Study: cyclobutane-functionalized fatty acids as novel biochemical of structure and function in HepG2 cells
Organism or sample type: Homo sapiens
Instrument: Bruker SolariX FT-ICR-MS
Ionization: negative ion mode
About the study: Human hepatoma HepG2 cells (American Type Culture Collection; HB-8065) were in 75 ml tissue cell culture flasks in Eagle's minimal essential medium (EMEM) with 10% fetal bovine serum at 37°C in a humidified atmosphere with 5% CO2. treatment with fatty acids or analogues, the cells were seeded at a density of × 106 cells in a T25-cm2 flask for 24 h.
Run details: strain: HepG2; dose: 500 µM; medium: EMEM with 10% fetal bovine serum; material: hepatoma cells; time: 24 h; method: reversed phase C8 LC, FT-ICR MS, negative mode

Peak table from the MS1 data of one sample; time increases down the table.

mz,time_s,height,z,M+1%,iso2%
858.600,1202,1.1e5,-,-,-
671.068,1206,1.2e5,-,-,-
831.637,1212,1.1e5,-,-,-
803.607,1212,9.6e4,-,-,-
802.540,1222,1.2e5,-,-,-
827.082,1233,1.1e5,-,-,-
803.608,1233,1.0e5,-,-,-
882.598,1234,1.0e5,-,-,-
671.067,1239,1.1e5,-,-,-
818.533,1240,1.1e5,-,-,-
802.539,1245,1.1e5,-,-,-
502.309,1251,1.2e5,-,-,-
268.874,1252,9.7e4,-,-,-
818.534,1252,8.7e4,-,-,-
827.081,1257,9.5e4,-,-,-
671.067,1262,9.4e4,-,-,-
821.552,1268,8.2e4,-,-,-
856.584,1270,9.3e4,-,-,-
858.599,1270,9.0e4,-,-,-
793.523,1274,1.2e5,-,-,-
803.608,1285,1.0e5,-,-,-
806.591,1287,1.2e5,1,59,-
806.551,1289,1.1e5,-,-,-
821.553,1289,9.9e4,-,-,-
882.538,1290,1.2e5,-,-,-
856.585,1293,1.1e5,-,-,-
671.067,1298,8.4e4,-,-,-
883.602,1300,1.0e5,-,-,-
827.082,1312,1.2e5,-,-,-
297.270,1313,1.1e5,-,-,-
595.530,1314,1.2e5,-,-,-
148.641,1315,1.2e5,-,-,-
297.789,1316,1.2e5,-,-,-
297.285,1317,1.1e5,-,-,-
730.161,1322,1.2e5,-,-,-
875.504,1322,9.6e4,-,-,-
874.557,1326,1.2e5,-,-,-
857.652,1329,1.2e5,-,-,-
831.636,1332,1.1e5,-,-,-
805.559,1332,8.5e4,-,-,-
798.509,1337,9.1e4,-,-,-
864.573,1338,1.2e5,-,-,-
858.654,1339,1.0e5,-,-,-
720.520,1339,6.9e4,-,-,-
913.496,1341,9.2e4,-,-,-
806.551,1345,1.2e5,-,-,-
981.096,1345,1.0e5,-,-,-
805.558,1348,8.4e4,-,-,-
268.874,1349,7.8e4,-,-,-
745.532,1353,9.3e4,-,-,-
817.478,1361,1.1e5,-,-,-
774.510,1361,9.9e4,-,-,-
929.548,1366,8.2e4,-,-,-
767.464,1374,1.2e5,-,-,-
804.519,1379,1.1e5,-,-,-
821.514,1382,1.0e5,-,-,-
808.529,1391,1.0e5,-,-,-
833.529,1393,1.2e5,-,-,-
297.278,1393,1.0e5,-,-,-
831.638,1393,7.7e4,-,-,-
766.460,1394,9.9e4,-,-,-
808.577,1396,1.2e5,-,-,-
908.569,1398,7.8e4,-,-,-
932.567,1400,1.2e5,-,-,-
827.083,1400,1.2e5,-,-,-
882.497,1402,1.1e5,-,-,-
859.668,1404,9.6e4,-,-,-
745.533,1407,1.2e5,-,-,-
819.493,1408,1.2e5,-,-,-
832.586,1409,1.1e5,-,-,-
884.604,1409,1.0e5,-,-,-
828.517,1409,9.5e4,-,-,-
879.536,1410,1.2e5,-,-,-
784.530,1411,1.0e5,-,-,-
655.502,1412,1.1e5,-,-,-
723.485,1414,1.2e5,-,-,-
800.524,1414,1.1e5,-,-,-
750.501,1414,8.5e4,-,-,-
663.446,1414,7.1e4,-,-,-
809.532,1415,8.5e4,-,-,-
808.484,1420,9.8e4,-,-,-
285.851,1421,9.4e4,-,-,-
859.669,1426,1.1e5,-,-,-
827.081,1426,1.2e5,-,-,-
808.577,1428,1.2e5,-,-,-
655.502,1435,8.1e4,-,-,-
734.459,1436,1.0e5,-,-,-
723.485,1438,1.2e5,-,-,-
805.559,1438,1.1e5,-,-,-
933.578,1439,1.2e5,-,-,-
671.068,1441,9.6e4,-,-,-
831.637,1445,7.2e4,-,-,-
750.503,1445,7.0e4,-,-,-
875.597,1446,1.2e5,-,-,-
718.495,1446,1.1e5,-,-,-
832.587,1446,9.7e4,-,-,-
655.502,1447,9.6e4,-,-,-
984.561,1449,1.2e5,-,-,-
783.482,1451,1.0e5,-,-,-
554.469,1454,1.2e5,-,-,-
788.552,1456,1.2e5,-,-,-
831.536,1456,1.1e5,-,-,-
808.577,1457,7.8e4,-,-,-
671.067,1459,1.1e5,-,-,-
286.523,1459,9.2e4,-,-,-
876.550,1460,1.0e5,-,-,-
709.546,1461,1.2e5,-,-,-
660.447,1462,1.1e5,-,-,-
831.573,1462,9.3e4,-,-,-
706.324,1464,1.1e5,-,-,-
177.120,1467,6.8e4,-,-,-
838.518,1468,8.3e4,-,-,-
278.523,1468,8.3e4,-,-,-
835.533,1469,1.0e5,-,-,-
442.768,1469,6.9e4,-,-,-
287.530,1477,9.3e4,-,-,-
831.574,1478,7.7e4,-,-,-
707.531,1479,9.8e4,-,-,-
872.578,1481,8.7e4,-,-,-
724.474,1484,8.1e4,-,-,-
262.199,1486,9.6e4,-,-,-
278.188,1486,1.0e5,-,-,-
837.514,1489,9.0e4,-,-,-
775.513,1491,9.4e4,-,-,-
856.488,1494,9.0e4,-,-,-
828.543,1495,9.2e4,-,-,-
671.068,1495,1.0e5,-,-,-
700.477,1502,8.7e4,-,-,-
582.489,1504,8.7e4,-,-,-
177.523,1504,7.4e4,-,-,-
443.776,1505,7.8e4,-,-,-
762.512,1506,6.8e4,-,-,-
194.176,1506,6.5e4,-,-,-
812.514,1511,1.1e5,-,-,-
806.474,1511,1.1e5,-,-,-
147.709,1513,6.8e4,-,-,-
661.491,1514,1.2e5,-,-,-
369.249,1515,7.9e4,-,-,-
561.479,1516,9.6e4,-,-,-
687.505,1517,7.8e4,-,-,-
889.580,1518,1.2e5,-,-,-
287.867,1518,9.3e4,-,-,-
748.495,1519,1.1e5,-,-,-
152.912,1519,8.2e4,-,-,-
382.257,1520,1.1e5,-,-,-
847.567,1521,1.1e5,-,-,-
253.514,1521,8.5e4,-,-,-
888.544,1524,9.1e4,-,-,-
711.563,1528,6.6e4,-,-,-
733.532,1530,9.2e4,-,-,-
262.186,1530,8.3e4,-,-,-
1501.966,1531,1.0e5,-,-,-
786.528,1531,9.2e4,-,-,-
597.454,1531,8.4e4,-,-,-
357.250,1531,7.1e4,-,-,-
142.908,1532,6.0e4,-,-,-
824.523,1533,8.8e4,-,-,-
1050.641,1534,9.5e4,-,-,-
762.514,1535,1.1e5,-,-,-
877.556,1536,8.8e4,-,-,-
1505.975,1537,1.2e5,1,135,-
801.528,1539,9.4e4,-,-,-
270.859,1540,7.5e4,-,-,-
835.510,1541,8.3e4,-,-,-
831.573,1544,1.1e5,-,-,-
275.531,1545,5.7e4,-,-,-
611.533,1546,7.8e4,-,-,-
858.503,1547,1.2e5,-,-,-
767.503,1547,1.2e5,-,-,-
763.386,1549,9.8e4,-,-,-
648.456,1553,1.2e5,-,-,-
865.557,1553,1.1e5,-,-,-
1030.670,1556,1.0e5,-,-,-
740.469,1558,1.1e5,-,-,-
801.527,1560,1.1e5,-,-,-
1482.983,1561,1.2e5,-,-,-
740.471,1563,1.2e5,-,-,-
242.850,1563,7.4e4,-,-,-
249.198,1565,9.9e4,-,-,-
831.573,1565,9.1e4,-,-,-
1052.657,1569,1.2e5,-,-,-
800.605,1571,1.1e5,-,-,-
671.068,1572,1.1e5,-,-,-
264.195,1572,7.1e4,-,-,-
792.554,1573,1.1e5,-,-,-
875.596,1573,8.7e4,-,-,-
1051.698,1573,9.4e4,-,-,-
992.658,1575,1.2e5,-,-,-
511.400,1575,1.2e5,3,88,-
1534.943,1575,1.2e5,-,-,-
830.516,1575,9.7e4,-,-,-
153.516,1575,6.6e4,-,-,-
1280.775,1576,1.2e5,-,-,-
747.565,1576,1.2e5,-,-,-
943.673,1576,1.0e5,-,-,-
827.083,1578,1.2e5,-,-,-
692.540,1578,1.1e5,-,-,-
850.586,1579,8.5e4,-,-,-
831.573,1581,1.1e5,-,-,-
878.566,1587,1.0e5,-,-,-
996.703,1588,1.1e5,-,-,-
716.464,1589,1.2e5,-,-,-
970.691,1589,1.2e5,-,-,-
239.519,1589,6.3e4,-,-,-
717.536,1590,1.2e5,-,-,-
716.560,1590,1.1e5,-,-,-
262.858,1590,7.5e4,-,-,-
960.668,1590,1.2e5,-,-,-
1507.998,1590,1.2e5,-,-,-
371.767,1590,1.1e5,-,-,-
344.257,1590,9.9e4,3,76,-
358.257,1590,9.6e4,-,-,-
665.578,1591,1.2e5,-,-,-
743.582,1592,1.2e5,-,-,-
943.673,1592,9.6e4,-,-,-
148.716,1592,6.6e4,-,-,-
143.312,1593,8.8e4,-,-,-
1471.999,1594,1.1e5,-,-,-
486.725,1594,9.0e4,3,83,-
1476.019,1596,1.1e5,-,-,-
874.593,1598,9.5e4,-,-,-
859.667,1598,9.3e4,-,-,-
764.505,1599,1.2e5,-,-,-
756.527,1599,1.2e5,-,-,-
260.141,1599,6.4e4,-,-,-
878.567,1599,1.2e5,-,-,-
262.858,1600,5.9e4,-,-,-
776.544,1601,9.3e4,-,-,-
800.464,1602,1.1e5,-,-,-
1026.723,1606,8.1e4,-,-,-
714.492,1611,8.7e4,-,-,-
704.508,1611,8.4e4,-,-,-
1429.944,1612,9.1e4,-,-,-
962.744,1612,8.3e4,-,-,-
747.565,1613,1.1e5,-,-,-
762.511,1614,7.7e4,-,-,-
992.692,1615,1.0e5,-,-,-
1001.688,1616,1.2e5,-,-,-
738.490,1618,8.8e4,-,-,-
856.584,1619,1.1e5,-,-,-
962.744,1619,1.0e5,-,-,-
900.652,1620,1.2e5,-,-,-
230.881,1625,8.0e4,-,-,-
384.787,1625,6.8e4,-,-,-
695.567,1628,1.1e5,-,-,-
269.485,1629,8.4e4,-,-,-
671.067,1630,1.2e5,-,-,-
1003.706,1634,9.7e4,-,-,-
259.192,1635,6.4e4,-,-,-
801.468,1636,1.0e5,-,-,-
904.664,1641,1.1e5,-,-,-
802.462,1642,8.2e4,-,-,-
752.518,1642,7.7e4,-,-,-
859.667,1645,1.1e5,-,-,-
258.858,1646,1.2e5,-,-,-
874.637,1649,1.0e5,-,-,-
988.758,1649,9.2e4,-,-,-
726.527,1649,8.9e4,-,-,-
831.573,1650,1.2e5,-,-,-
807.575,1650,1.2e5,-,-,-
802.520,1650,9.6e4,-,-,-
918.721,1650,9.5e4,-,-,-
793.515,1652,9.2e4,-,-,-
744.521,1652,1.1e5,-,-,-
723.598,1654,1.1e5,-,-,-
941.694,1654,9.7e4,-,-,-
720.635,1657,9.7e4,-,-,-
878.568,1657,8.2e4,-,-,-
972.764,1660,1.2e5,-,-,-
782.551,1661,1.1e5,-,-,-
947.754,1661,1.1e5,-,-,-
278.830,1661,1.0e5,-,-,-
831.573,1662,1.1e5,-,-,-
740.507,1664,1.1e5,-,-,-
917.718,1665,1.2e5,-,-,-
1404.936,1666,8.7e4,-,-,-
327.266,1666,8.4e4,-,-,-
829.560,1667,9.3e4,-,-,-
1629.192,1669,1.2e5,1,134,-
1593.215,1670,1.1e5,-,-,-
874.503,1673,1.2e5,-,-,-
752.541,1673,1.1e5,-,-,-
997.774,1674,1.0e5,-,-,-
256.867,1674,7.6e4,-,-,-
372.285,1676,9.1e4,-,-,-
708.635,1677,1.0e5,-,-,-
1421.040,1677,1.0e5,-,-,-
970.726,1677,9.7e4,-,-,-
812.522,1678,1.2e5,-,-,-
143.715,1678,1.0e5,-,-,-
1620.232,1679,1.1e5,-,-,-
240.191,1679,7.0e4,-,-,-
239.523,1679,6.5e4,-,-,-
972.765,1680,1.2e5,-,-,-
744.574,1680,1.0e5,-,-,-
315.945,1681,9.4e4,-,-,-
718.467,1682,1.1e5,-,-,-
743.525,1682,1.1e5,-,-,-
359.265,1682,9.9e4,-,-,-
751.628,1682,9.3e4,-,-,-
718.570,1684,1.1e5,-,-,-
1011.753,1684,1.1e5,-,-,-
894.724,1686,1.2e5,-,-,-
671.067,1687,1.1e5,-,-,-
288.174,1687,1.0e5,-,-,-
804.545,1692,1.1e5,-,-,-
950.772,1693,1.0e5,-,-,-
904.698,1694,1.2e5,-,-,-
976.794,1699,1.1e5,-,-,-
888.750,1709,1.1e5,-,-,-
443.878,1710,8.6e4,-,-,-
650.652,1713,6.9e4,-,-,-
904.697,1714,1.2e5,-,-,-
826.538,1720,1.2e5,-,-,-
849.695,1720,1.1e5,-,-,-
953.753,1721,1.2e5,-,-,-
751.514,1721,1.2e5,-,-,-
770.551,1722,9.2e4,-,-,-
788.524,1723,7.9e4,-,-,-
796.566,1725,8.2e4,-,-,-
1003.821,1729,1.1e5,-,-,-
258.858,1731,7.0e4,-,-,-
758.551,1733,1.1e5,-,-,-
883.602,1733,1.0e5,-,-,-
671.068,1733,9.3e4,-,-,-
800.465,1733,8.5e4,-,-,-
830.573,1734,8.0e4,-,-,-
851.710,1743,8.2e4,-,-,-
258.858,1749,6.6e4,-,-,-
905.755,1754,1.0e5,-,-,-
883.601,1755,9.2e4,-,-,-
719.527,1760,9.8e4,-,-,-
826.538,1761,1.1e5,-,-,-
742.521,1762,1.1e5,-,-,-
258.858,1765,6.0e4,-,-,-
671.068,1767,9.9e4,-,-,-
1227.982,1768,1.2e5,-,-,-
804.546,1768,1.2e5,-,-,-
822.580,1768,1.1e5,-,-,-
258.858,1775,7.2e4,-,-,-
671.067,1776,1.2e5,-,-,-
829.558,1776,7.9e4,-,-,-
806.571,1783,1.1e5,-,-,-
793.516,1787,8.1e4,-,-,-
827.545,1787,6.5e4,-,-,-
827.082,1793,1.0e5,-,-,-
793.515,1794,1.0e5,-,-,-
719.525,1798,1.2e5,-,-,-
829.558,1803,1.0e5,-,-,-
804.545,1805,9.5e4,-,-,-
800.464,1806,1.2e5,-,-,-
827.083,1809,7.6e4,-,-,-
826.538,1812,1.1e5,-,-,-
858.600,1814,7.1e4,-,-,-
800.466,1816,7.7e4,-,-,-
719.526,1831,1.0e5,-,-,-
742.522,1832,1.1e5,-,-,-
671.068,1834,1.0e5,-,-,-
793.515,1836,1.2e5,-,-,-
776.507,1836,9.7e4,-,-,-
826.538,1837,1.2e5,-,-,-
766.521,1839,9.1e4,-,-,-
830.570,1841,9.6e4,-,-,-
719.526,1850,9.9e4,-,-,-
716.508,1853,7.7e4,-,-,-
804.547,1860,1.1e5,-,-,-
844.506,1861,8.2e4,-,-,-
671.067,1863,8.2e4,-,-,-
829.557,1866,1.2e5,-,-,-
719.527,1866,8.3e4,-,-,-
742.522,1873,7.9e4,-,-,-
804.545,1874,1.2e5,-,-,-
794.517,1874,7.4e4,-,-,-
459.196,1878,6.4e4,-,-,-
258.858,1879,6.7e4,-,-,-
830.571,1881,1.1e5,-,-,-
829.557,1881,8.7e4,-,-,-
806.570,1885,1.1e5,-,-,-
830.570,1896,8.7e4,-,-,-
671.068,1901,7.5e4,-,-,-
772.568,1902,9.6e4,-,-,-
804.546,1904,1.1e5,-,-,-
800.464,1906,1.2e5,-,-,-
258.858,1917,7.7e4,-,-,-
671.068,1921,1.1e5,-,-,-
827.083,1921,7.8e4,-,-,-
258.858,1929,6.1e4,-,-,-
742.522,1933,7.8e4,-,-,-
800.464,1935,1.0e5,-,-,-
776.544,1947,1.1e5,-,-,-
459.196,1949,6.2e4,-,-,-
671.067,1952,1.2e5,-,-,-
827.085,1956,1.0e5,-,-,-
819.529,1957,8.2e4,-,-,-
258.858,1958,7.6e4,-,-,-
804.546,1964,1.1e5,-,-,-
806.571,1971,1.1e5,-,-,-
883.599,1975,7.7e4,-,-,-
776.544,1978,1.1e5,-,-,-
827.082,1980,1.0e5,-,-,-
